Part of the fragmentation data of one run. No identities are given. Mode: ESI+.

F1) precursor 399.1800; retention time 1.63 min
(152.071 23)
(166.086 9)
(182.081 39)
(194.081 100)
(198.076 2)
(200.092 4)
(212.092 76)
(243.113 6)
(257.092 1)
(271.107 19)
(299.102 3)
(317.113 7)
(331.129 1)
(335.123 2)
(363.156 9)
(381.166 1)

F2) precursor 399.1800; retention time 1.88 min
(129.055 1)
(152.071 22)
(166.086 4)
(182.082 1)
(194.081 100)
(212.092 81)
(237.112 2)
(243.113 2)
(271.108 12)
(299.102 2)
(317.113 2)
(335.123 2)
(349.139 2)

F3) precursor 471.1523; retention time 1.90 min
(98.976 3)
(109.869 3)
(111.117 3)
(128.122 4)
(129.127 4)
(197.049 4)
(215.059 5)
(219.018 17)
(237.028 12)
(241.832 3)
(263.095 6)
(281.106 5)
(305.104 4)
(425.149 100)
(443.158 5)

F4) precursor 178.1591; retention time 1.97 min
(88.022 10)
(91.054 3)
(119.049 17)
(121.089 1)
(131.974 2)
(133.085 2)
(160.969 1)
(161.080 2)
(172.953 2)
(178.159 100)

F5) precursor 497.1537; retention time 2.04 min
(117.119 4)
(175.064 4)
(193.073 4)
(217.075 8)
(219.018 21)
(220.937 4)
(237.030 16)
(259.084 6)
(267.112 6)
(319.107 48)
(337.116 31)
(451.149 100)

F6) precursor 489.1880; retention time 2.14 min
(125.107 51)
(127.039 2)
(139.086 2)
(140.169 2)
(147.044 10)
(163.041 3)
(210.258 2)
(365.083 15)
(467.934 2)
(489.184 100)

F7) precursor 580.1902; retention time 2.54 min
(148.037 7)
(162.052 2)
(163.039 1)
(179.055 46)
(180.064 1)
(315.073 9)
(316.082 10)
(317.090 1)
(347.102 11)
(348.109 10)
(359.064 4)
(360.072 17)
(361.079 18)
(361.827 1)
(391.088 7)
(392.099 17)
(393.106 5)
(504.178 7)
(516.137 5)
(548.164 100)
(580.192 8)

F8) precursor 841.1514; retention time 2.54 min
(351.020 7)
(369.029 77)
(387.039 100)
(393.028 35)
(399.040 23)
(411.040 23)
(675.098 8)
(693.119 8)
(795.138 23)

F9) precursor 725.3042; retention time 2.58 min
(138.092 3)
(152.071 20)
(166.086 14)
(172.039 12)
(182.081 27)
(190.049 3)
(194.081 100)
(200.092 3)
(204.066 95)
(212.092 95)
(259.108 4)
(283.108 5)
(301.118 14)
(315.133 5)
(319.129 9)
(323.103 3)
(325.118 15)
(333.144 9)
(343.130 2)
(351.156 3)
(357.145 12)
(508.210 3)

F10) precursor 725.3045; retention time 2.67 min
(124.076 3)
(138.091 4)
(152.071 20)
(166.086 13)
(172.039 14)
(182.081 33)
(190.050 3)
(194.081 100)
(200.091 4)
(204.066 99)
(212.092 86)
(255.113 3)
(259.108 5)
(283.108 6)
(301.118 14)
(315.134 5)
(319.128 10)
(325.118 18)
(333.144 8)
(343.130 4)
(357.144 14)
(508.211 5)

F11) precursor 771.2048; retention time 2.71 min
(136.076 5)
(145.028 24)
(152.070 4)
(177.055 100)
(182.081 5)
(194.081 14)
(212.092 12)
(283.060 20)
(301.117 4)
(311.102 4)
(313.070 34)
(321.097 4)
(337.071 17)
(339.100 7)
(341.113 4)
(367.081 6)
(371.124 11)
(373.140 8)
(379.081 6)
(397.091 6)
(415.102 8)
(433.114 10)

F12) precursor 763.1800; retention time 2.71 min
(79.091 4)
(179.055 100)
(180.060 31)
(234.074 93)
(248.089 52)
(249.093 21)
(250.094 20)
(305.041 6)
(329.112 6)
(371.406 5)
(379.129 6)
(380.133 8)
(389.135 49)
(419.079 6)
(437.085 22)
(582.860 5)
(755.895 6)
(763.181 66)

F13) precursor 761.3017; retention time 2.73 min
(148.037 8)
(162.053 5)
(179.055 100)
(180.063 16)
(222.075 3)
(248.089 80)
(321.121 1)
(379.126 5)
(380.134 16)
(405.165 10)
(536.195 3)
(761.301 15)

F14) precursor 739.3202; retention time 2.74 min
(91.914 1)
(136.076 1)
(172.039 2)
(182.081 5)
(194.082 2)
(204.066 25)
(212.093 1)
(226.108 100)
(302.117 1)
(329.058 1)
(333.144 16)
(341.114 2)
(351.156 2)
(357.147 2)
(373.140 3)
(457.226 1)
(468.481 1)
(582.206 2)
(678.632 1)

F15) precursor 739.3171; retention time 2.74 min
(124.863 2)
(150.968 2)
(152.071 3)
(182.081 3)
(204.066 29)
(212.091 2)
(226.108 100)
(333.144 16)
(341.114 4)
(351.153 2)
(357.142 3)
(373.139 11)
(585.206 2)

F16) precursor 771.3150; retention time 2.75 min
(136.076 12)
(145.029 10)
(152.070 7)
(177.055 100)
(182.081 91)
(194.081 54)
(200.092 10)
(212.092 50)
(271.107 8)
(283.060 13)
(311.102 25)
(313.072 41)
(315.135 8)
(319.127 12)
(339.100 11)
(341.115 33)
(371.123 41)
(373.139 50)
(403.152 10)
(508.170 11)
(534.182 7)
(540.196 11)

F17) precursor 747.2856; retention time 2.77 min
(179.055 19)
(234.073 6)
(243.086 3)
(261.818 1)
(287.078 1)
(299.076 5)
(317.090 19)
(339.096 7)
(343.071 1)
(349.117 1)
(361.080 100)
(362.086 1)
(393.105 12)
(473.155 2)
(483.176 1)
(518.151 6)
(527.168 3)
(559.190 2)
(639.245 4)
(683.232 11)
(715.260 18)
(747.284 43)

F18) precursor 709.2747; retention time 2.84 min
(133.028 5)
(138.091 11)
(163.039 4)
(166.086 10)
(175.039 5)
(177.055 3)
(293.092 9)
(295.106 4)
(311.103 16)
(321.087 3)
(325.106 5)
(329.067 4)
(339.098 100)
(356.102 3)
(357.109 13)
(369.109 3)
(371.124 19)
(387.119 4)
(495.165 6)
(504.177 12)
(536.206 12)
(667.342 3)

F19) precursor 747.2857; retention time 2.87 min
(84.032 6)
(179.056 11)
(192.140 5)
(230.787 6)
(234.074 7)
(254.992 5)
(269.801 5)
(286.338 5)
(317.091 20)
(361.080 100)
(461.516 6)
(518.144 5)
(569.558 5)
(683.229 6)
(715.254 10)
(747.284 58)

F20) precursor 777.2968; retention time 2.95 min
(179.056 4)
(314.064 4)
(317.092 3)
(329.087 5)
(332.078 24)
(342.424 3)
(347.101 34)
(369.108 10)
(390.084 5)
(391.091 100)
(391.139 5)
(422.112 8)
(423.117 43)
(462.877 3)
(513.196 3)
(556.171 5)
(588.197 30)
(589.201 4)
(620.224 4)
(724.021 3)
(745.265 4)
(777.295 37)

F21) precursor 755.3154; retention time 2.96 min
(138.092 2)
(166.087 2)
(220.098 2)
(295.108 3)
(298.271 2)
(315.097 21)
(325.118 12)
(330.882 2)
(341.114 13)
(347.124 7)
(368.101 39)
(369.109 100)
(387.118 20)
(400.126 24)
(401.136 46)
(534.186 19)
(566.214 86)
(680.377 2)

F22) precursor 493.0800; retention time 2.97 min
(93.115 3)
(109.850 3)
(115.899 3)
(145.029 3)
(177.055 14)
(179.008 16)
(255.016 63)
(261.096 10)
(417.069 22)
(493.077 100)

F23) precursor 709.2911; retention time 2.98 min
(138.092 9)
(166.086 10)
(204.066 35)
(295.108 6)
(311.105 15)
(323.103 9)
(325.121 8)
(335.103 6)
(339.098 78)
(339.135 24)
(354.120 5)
(355.129 20)
(357.109 10)
(367.129 45)
(371.124 16)
(488.180 13)
(492.215 8)
(495.165 10)
(504.177 10)
(520.208 100)
(536.204 11)
(552.235 30)

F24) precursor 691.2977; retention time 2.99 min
(103.054 2)
(124.075 3)
(124.873 2)
(136.076 4)
(138.092 3)
(152.071 8)
(166.087 15)
(172.040 13)
(190.051 2)
(194.081 44)
(204.066 100)
(212.092 43)
(285.122 8)
(297.123 3)
(303.134 2)
(323.102 3)
(325.118 23)
(343.128 3)
(357.146 11)
(504.183 3)
(508.176 9)

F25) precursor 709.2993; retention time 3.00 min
(138.091 10)
(166.086 15)
(204.066 14)
(311.101 10)
(323.104 4)
(325.119 4)
(339.060 4)
(339.098 67)
(339.135 19)
(354.122 5)
(355.129 20)
(357.109 9)
(367.129 43)
(371.125 17)
(474.165 8)
(488.182 11)
(495.167 3)
(504.176 5)
(520.208 100)
(536.204 9)
(552.235 27)
(627.250 4)

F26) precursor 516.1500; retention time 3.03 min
(85.029 1)
(98.984 100)
(127.039 1)
(174.992 48)
(187.148 1)
(215.143 1)
(233.034 3)
(233.154 5)
(251.000 38)
(251.164 1)
(309.042 29)

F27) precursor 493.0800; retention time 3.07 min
(85.029 2)
(97.029 1)
(120.966 1)
(127.039 1)
(139.015 2)
(160.997 4)
(179.008 10)
(185.042 1)
(196.974 12)
(237.005 1)
(243.084 12)
(255.016 30)
(261.094 7)
(272.982 21)
(341.061 4)
(417.069 23)
(447.206 1)
(493.077 100)

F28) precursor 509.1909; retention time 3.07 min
(98.976 9)
(110.975 1)
(116.986 2)
(128.986 1)
(143.001 2)
(144.981 1)
(146.997 1)
(158.997 6)
(161.013 1)
(163.040 1)
(170.997 1)
(177.007 3)
(201.008 1)
(219.018 14)
(237.028 8)
(331.143 32)
(338.996 1)
(349.154 45)
(403.164 1)
(463.185 100)

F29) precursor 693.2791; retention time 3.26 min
(122.060 3)
(135.118 3)
(136.076 16)
(158.061 3)
(160.039 3)
(197.815 3)
(218.082 66)
(236.092 17)
(241.098 5)
(246.076 5)
(250.108 100)
(269.092 4)
(287.103 39)
(305.113 55)
(311.139 4)
(339.133 22)
(351.099 11)
(357.145 19)
(371.160 12)
(504.181 23)
(536.209 17)
(536.278 3)

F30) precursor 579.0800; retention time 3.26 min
(177.055 5)
(179.008 8)
(196.974 8)
(255.017 30)
(272.982 22)
(285.095 8)
(303.104 19)
(329.085 12)
(331.023 10)
(459.077 8)
(503.073 11)
(535.087 54)
(579.077 100)

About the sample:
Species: Cucumis melo
Acquired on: q-exactive
Time: 45 days plant
Treatment: seed bacterization with Bacillus subtilis 3610
Material: leaf
Title: Bacterized plants 2 - control and 3610
Repository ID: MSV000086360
